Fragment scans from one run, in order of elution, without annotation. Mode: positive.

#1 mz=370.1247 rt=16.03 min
25-100%	269.104 293.196 295.139 299.196 317.205 326.079 327.103 344.101 353.242 368.118

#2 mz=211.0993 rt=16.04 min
25-100%	115.051
5-25%	98.058 113.037 114.037 116.051 140.043 141.062 168.065

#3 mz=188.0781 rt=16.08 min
25-100%	89.032 115.050 116.048 117.054 142.055
5-25%	109.032 111.032 118.981 128.140 129.027

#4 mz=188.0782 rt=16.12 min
25-100%	103.047 115.053
5-25%	102.044 104.045 116.055 118.051 128.058 132.071 143.068 145.090

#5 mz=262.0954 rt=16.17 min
25-100%	126.036
5-25%	97.006 99.021 113.027 127.036

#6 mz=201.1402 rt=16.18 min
25-100%	95.079
5-25%	91.047 93.063 96.084 102.041 109.093 110.022 115.068 118.060 123.078

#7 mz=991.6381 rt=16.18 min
25-100%	337.253 354.253 401.245 555.382 991.632
5-25%	353.249 355.262 372.262 402.244 419.243

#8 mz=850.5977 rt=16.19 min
25-100%	358.193 363.179 403.074 451.135 462.109 465.963 472.058 487.175 489.044 572.244

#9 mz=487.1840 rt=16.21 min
25-100%	130.063 176.056 284.143 370.126
5-25%	143.073 285.131 294.127 411.173 485.299 487.181

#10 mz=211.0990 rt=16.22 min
25-100%	115.052
5-25%	116.055 139.052 140.049 141.058
0-5%	114.043 142.065

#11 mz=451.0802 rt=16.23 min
25-100%	144.044 287.082 357.088 359.087 403.076 404.080
5-25%	328.085 356.078 375.079 405.081

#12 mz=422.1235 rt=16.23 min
25-100%	144.046 376.110 420.335
5-25%	116.043 279.065 288.119 371.272 377.105 385.294 420.177

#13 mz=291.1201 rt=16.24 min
25-100%	95.080 273.099 274.122 275.207 289.281
5-25%	106.098 115.052 243.088 272.170 275.064

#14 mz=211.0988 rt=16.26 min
25-100%	115.052
5-25%	116.052 140.050 169.077
0-5%	142.066

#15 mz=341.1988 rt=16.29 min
25-100%	91.052 105.063 116.077 266.030 283.091 297.149 305.191 311.197 321.218 325.191

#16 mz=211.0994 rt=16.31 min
25-100%	115.052 140.049
5-25%	116.053 139.053 141.054 142.063 168.069 169.079 211.098
0-5%	167.063

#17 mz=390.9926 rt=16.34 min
25-100%	333.970 355.264 356.266 373.278 390.995
5-25%	105.066 257.915 272.938 315.956 374.272

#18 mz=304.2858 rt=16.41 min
25-100%	304.285
5-25%	91.045 106.074 122.076 130.062 258.133 269.201 285.118 286.199 287.206

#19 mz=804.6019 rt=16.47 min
25-100%	271.207 325.260 343.264 355.270 396.316 397.280 426.322 427.332 787.574 788.572

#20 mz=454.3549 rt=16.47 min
25-100%	253.160 356.247 400.319 403.239 435.069 435.164 435.316 436.061 452.260 454.359

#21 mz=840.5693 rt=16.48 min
25-100%	431.278 432.280 433.278
5-25%	373.274 414.333 433.137 434.160 434.285 840.566
0-5%	435.157

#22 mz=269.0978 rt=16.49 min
25-100%	267.113 269.097
5-25%	93.063 135.089 140.044 141.057 144.092 196.060 253.156

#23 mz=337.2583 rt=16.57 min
25-100%	275.203 280.213 319.232
5-25%	253.121 273.181 275.063 277.115 280.066 293.157 301.202

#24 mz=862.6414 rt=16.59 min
25-100%	454.351 455.358 456.355
5-25%	381.317 382.317 399.325 400.328 401.326 417.343 418.334

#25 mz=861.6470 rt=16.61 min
25-100%	381.314 382.321 399.327 417.336 418.339 454.352 455.354
5-25%	363.308 364.305 400.331

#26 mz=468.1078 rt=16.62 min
25-100%	297.072 363.307 381.316 399.321 417.335
5-25%	109.098 144.042 271.198 355.257 382.320

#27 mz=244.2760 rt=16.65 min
25-100%	103.058 105.102 109.113 111.065 115.049 118.061 129.072 156.078 173.110 181.160

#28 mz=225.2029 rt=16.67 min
25-100%	91.047 100.107
5-25%	103.056 105.059 107.088 111.085 116.053 142.074 150.111 225.205

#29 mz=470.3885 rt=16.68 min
25-100%	363.297 381.312 382.318 399.321 417.335
5-25%	105.070 109.097 297.071 355.257 400.321

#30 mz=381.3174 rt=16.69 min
25-100%	289.092 304.120 305.121 319.091 331.106 379.109
5-25%	261.105 266.122 320.089 363.306

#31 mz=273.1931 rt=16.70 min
25-100%	91.045 105.059 119.076 121.071 131.099 133.105 136.080 255.210 256.238 271.080

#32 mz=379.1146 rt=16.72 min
25-100%	289.095 304.121 319.090 331.105
5-25%	271.079 290.103 305.124 320.091 332.110 349.110

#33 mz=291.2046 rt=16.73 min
25-100%	273.189
5-25%	274.192 275.204
0-5%	95.078

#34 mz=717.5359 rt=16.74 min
25-100%	273.227 291.202 313.183 355.270 373.276 426.312
5-25%	275.201 356.261 374.276 427.320

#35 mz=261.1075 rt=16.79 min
25-100%	103.058 106.073 125.074 126.023 129.100 133.055 136.069 213.988 259.138
5-25%	257.764

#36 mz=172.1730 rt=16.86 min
25-100%	116.102 130.063
5-25%	91.055 98.050 112.031 112.932 113.091 121.154 130.160

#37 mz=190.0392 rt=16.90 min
25-100%	96.000 103.038 120.004
5-25%	91.047 92.977 93.990 94.976 118.056 120.997 146.008

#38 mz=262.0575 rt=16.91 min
25-100%	103.053 115.053 129.060 130.064 131.076 260.138
5-25%	113.024 117.066 120.083 140.042

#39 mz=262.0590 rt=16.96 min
25-100%	103.045 115.051 126.032 130.060 140.041 158.062 174.050 260.144
5-25%	102.043 105.063

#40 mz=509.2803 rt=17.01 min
25-100%	120.080 283.141 311.153 337.194 346.213 353.243 371.255 410.196 414.290 446.367

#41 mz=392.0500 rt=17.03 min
25-100%	274.988 329.092
5-25%	255.087 273.104 275.988 276.985
0-5%	301.092 355.269

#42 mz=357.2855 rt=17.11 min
25-100%	105.060 339.268 340.279 357.281
5-25%	95.082 107.082 119.078 275.199 321.258 355.257

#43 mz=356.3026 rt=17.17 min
25-100%	321.259 339.268
5-25%	95.080 105.073 107.070 119.080 284.071 319.221 337.230 340.283

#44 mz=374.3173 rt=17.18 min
25-100%	339.267 356.292
5-25%	91.048 100.069 105.070 107.083 321.257 340.269 355.260 357.286

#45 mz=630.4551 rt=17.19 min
25-100%	498.407 630.450
5-25%	147.088 356.293 499.400
0-5%	349.080 414.281 442.236 500.424 628.316

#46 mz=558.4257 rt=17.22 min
25-100%	117.086 144.044 386.130 541.390 542.373 556.228
5-25%	110.068 309.219 356.038 539.329

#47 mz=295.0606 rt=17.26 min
25-100%	116.046 144.043
5-25%	89.028 117.048 145.049

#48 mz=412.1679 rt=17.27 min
25-100%	277.097
5-25%	105.065 278.096 341.278 357.291 359.305 366.118 367.116 394.166 412.162

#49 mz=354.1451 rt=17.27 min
25-100%	308.137 309.141 354.145
5-25%	101.055 255.072 289.177 301.222 310.142 335.307 352.117

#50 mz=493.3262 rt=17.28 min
25-100%	414.304
5-25%	130.062 316.136 339.267 415.306 432.320 450.355
0-5%	321.271 448.344

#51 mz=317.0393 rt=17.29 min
25-100%	103.063 105.062 107.068 130.064 265.167 270.116 299.188 300.088 301.157 315.086

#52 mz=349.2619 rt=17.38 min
25-100%	95.075 105.068 274.131 276.076 288.300 303.109 315.195 321.082 322.266 347.075

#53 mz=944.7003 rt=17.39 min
25-100%	414.298 415.308 450.320 495.376 496.391 497.373
5-25%	433.311 451.309 498.207 499.276

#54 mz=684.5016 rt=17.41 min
25-100%	414.300 415.301 432.310 450.323
5-25%	339.272 430.297 433.315 451.323
0-5%	321.259 416.305

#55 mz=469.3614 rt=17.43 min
25-100%	381.311 414.297 415.305
5-25%	105.050 235.181 339.268 382.324 399.326 417.331 432.310

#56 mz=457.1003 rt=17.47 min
25-100%	326.073 354.070 382.061 400.073 457.094
5-25%	321.092 327.071 337.064 353.061 401.079

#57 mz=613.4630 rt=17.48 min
25-100%	361.268 378.312 613.461
5-25%	236.197 297.114 343.248 344.273 382.186 383.196 414.114

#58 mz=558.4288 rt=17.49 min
25-100%	117.089 291.212 309.225 541.389 542.396
5-25%	349.257 367.257 423.317 425.326 441.339

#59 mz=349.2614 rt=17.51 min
25-100%	287.214 347.228
5-25%	117.068 133.072 289.202 290.140 315.198 330.232 332.246 333.096

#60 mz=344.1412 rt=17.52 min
25-100%	106.079 107.040 110.062 116.058 142.079 295.135 316.176 325.087 325.228 328.190

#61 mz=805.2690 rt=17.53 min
25-100%	316.282 414.128 415.124
5-25%	317.269 366.114 367.131 392.135 416.145 473.304 535.458

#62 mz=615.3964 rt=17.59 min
25-100%	615.398
5-25%	356.324 381.304 390.120 515.379 516.383
0-5%	353.243 373.293 599.393 613.348

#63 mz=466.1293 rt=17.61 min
25-100%	284.113 288.069 299.101 303.094 343.132 344.138 349.061 390.129 428.350 429.357

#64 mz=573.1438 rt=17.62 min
25-100%	402.106 403.114 573.138
5-25%	123.077 144.053 294.106 325.073 404.107 428.083 429.072

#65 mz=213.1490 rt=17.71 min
25-100%	115.052 121.075 122.080
5-25%	93.051 94.063 95.056 107.057 108.073 116.054 123.082

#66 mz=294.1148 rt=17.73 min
25-100%	91.048 118.064 130.064
5-25%	92.050 93.047 103.045 109.065 250.035 268.051 277.161

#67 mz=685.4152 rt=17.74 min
25-100%	356.293 374.301 392.318
5-25%	294.104 339.277 357.295 375.303 393.323 414.304 415.295

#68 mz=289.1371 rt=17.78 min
25-100%	103.048 130.064
5-25%	131.065 273.192

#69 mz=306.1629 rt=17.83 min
25-100%	130.063
5-25%	103.051 131.067

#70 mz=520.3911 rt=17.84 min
25-100%	483.387 501.404 520.387
5-25%	285.115 351.305 369.317 388.328 449.263 484.404 502.402

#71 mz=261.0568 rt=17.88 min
25-100%	103.046 107.080 109.031 114.033 117.055 126.028 127.037 141.049 142.056 228.097

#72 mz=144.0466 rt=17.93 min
25-100%	100.021 112.016 113.029 115.019 142.067
5-25%	94.030 111.890 116.039 144.048

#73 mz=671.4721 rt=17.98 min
25-100%	323.167 446.277 488.389 505.409 506.394 650.133 651.141 652.170 671.473
5-25%	318.290

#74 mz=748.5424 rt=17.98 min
25-100%	365.248 731.509 732.525 746.414 748.534
5-25%	307.212 323.179 337.092 337.212 471.184

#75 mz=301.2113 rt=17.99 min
25-100%	91.047 105.064 107.068 117.065 265.199 267.193 274.113 283.194 285.192
5-25%	113.051

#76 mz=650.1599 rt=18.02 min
25-100%	300.102 323.179 337.235 426.159 517.187 531.316 597.362 598.370 615.374 634.409

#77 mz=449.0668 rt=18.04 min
25-100%	105.067 130.064 144.038 353.252 369.271 413.299 414.298 415.305 429.290 447.281

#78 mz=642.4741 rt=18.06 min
25-100%	642.468
5-25%	98.087 497.140 498.145 553.132
0-5%	297.090 369.342 436.079 525.128 529.128

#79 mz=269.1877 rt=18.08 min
25-100%	96.076 99.091 105.062 106.063 108.104 121.101 195.030 240.277 242.086 267.114

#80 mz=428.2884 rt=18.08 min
25-100%	105.068 107.078 298.264 335.226 353.249 354.243 355.265 356.259 381.129 412.277

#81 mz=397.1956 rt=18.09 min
25-100%	280.137 395.334
5-25%	97.073 281.146 302.106 308.143 360.192 361.226 363.269 382.079

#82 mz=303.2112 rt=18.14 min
25-100%	109.096 285.207 287.200 303.211
5-25%	103.047 105.074 116.048 256.153 286.213 288.195

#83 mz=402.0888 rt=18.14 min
25-100%	309.086 356.084 365.208 368.346 384.086 385.242 386.322 400.315 402.095
5-25%	294.087

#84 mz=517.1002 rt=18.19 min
25-100%	517.093
5-25%	105.067 169.076 346.100 387.318 481.384 514.345 515.342
0-5%	275.174 473.143

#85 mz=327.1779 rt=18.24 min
25-100%	275.197 281.165 282.159 293.213
5-25%	91.051 105.064 107.056 282.064 309.209 325.202

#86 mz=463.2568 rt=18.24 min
25-100%	428.316 429.312
5-25%	321.253 339.268 340.267 446.316
0-5%	105.066 107.085

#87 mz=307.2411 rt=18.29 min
25-100%	289.230
5-25%	290.233 307.238

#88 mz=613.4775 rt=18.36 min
25-100%	289.228 307.239
5-25%	290.231 308.243

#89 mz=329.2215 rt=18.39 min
25-100%	277.221 329.222
5-25%	105.066 270.290 275.195 280.250 311.191 312.187 313.165 327.217

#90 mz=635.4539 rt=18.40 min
25-100%	307.243 329.219
5-25%	289.232 327.199 328.224 330.228 331.149 333.149 339.196 633.356

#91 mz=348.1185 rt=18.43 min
25-100%	256.096 257.103 272.119 300.112 301.123 348.115
5-25%	130.062 255.091 258.110 273.119

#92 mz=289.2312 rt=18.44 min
25-100%	287.312 289.228
5-25%	91.042 103.039 115.091 120.037 129.059 133.082 257.120 273.195

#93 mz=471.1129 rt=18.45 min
25-100%	368.086 396.076
5-25%	335.123 340.094 367.080 369.095 370.087 397.091 469.353 471.117

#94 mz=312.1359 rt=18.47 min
25-100%	266.129 295.060 312.132
5-25%	140.047 267.130 296.067
0-5%	167.055

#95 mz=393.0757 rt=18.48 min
25-100%	126.035 256.096 348.119 349.121 355.266 393.073
5-25%	113.025 160.016 300.123 337.262

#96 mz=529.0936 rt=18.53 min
25-100%	349.087 377.075 392.095 483.076 527.268
5-25%	415.297 423.085 509.294 515.082 526.294

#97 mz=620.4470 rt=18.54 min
25-100%	620.445
5-25%	272.291 289.174 292.220 307.241 312.136 317.122 413.308 618.196 618.412

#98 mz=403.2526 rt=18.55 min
25-100%	103.048 107.079 109.085 144.042 275.195 284.104 341.259 385.237 387.236 401.266

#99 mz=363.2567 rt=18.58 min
25-100%	325.247 343.265 344.265
5-25%	96.074 107.085 135.112 302.241 345.162 345.254 361.229

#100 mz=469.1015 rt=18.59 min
25-100%	397.305 415.320 416.328 424.107
5-25%	105.065 308.133 320.115 321.129 355.058 398.316

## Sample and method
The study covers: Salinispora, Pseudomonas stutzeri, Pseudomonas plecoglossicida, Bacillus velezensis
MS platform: micrOTOF-Q II
Preparation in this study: Cultivation in A1 liquid medium, ethyl acetate extraction, LC-MS on micrOTOF-Q II.
Medium: A1 liquid medium
Extract: ethyl acetate
Material: culture extract
Data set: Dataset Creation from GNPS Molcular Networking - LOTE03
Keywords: Marine, Bacteria
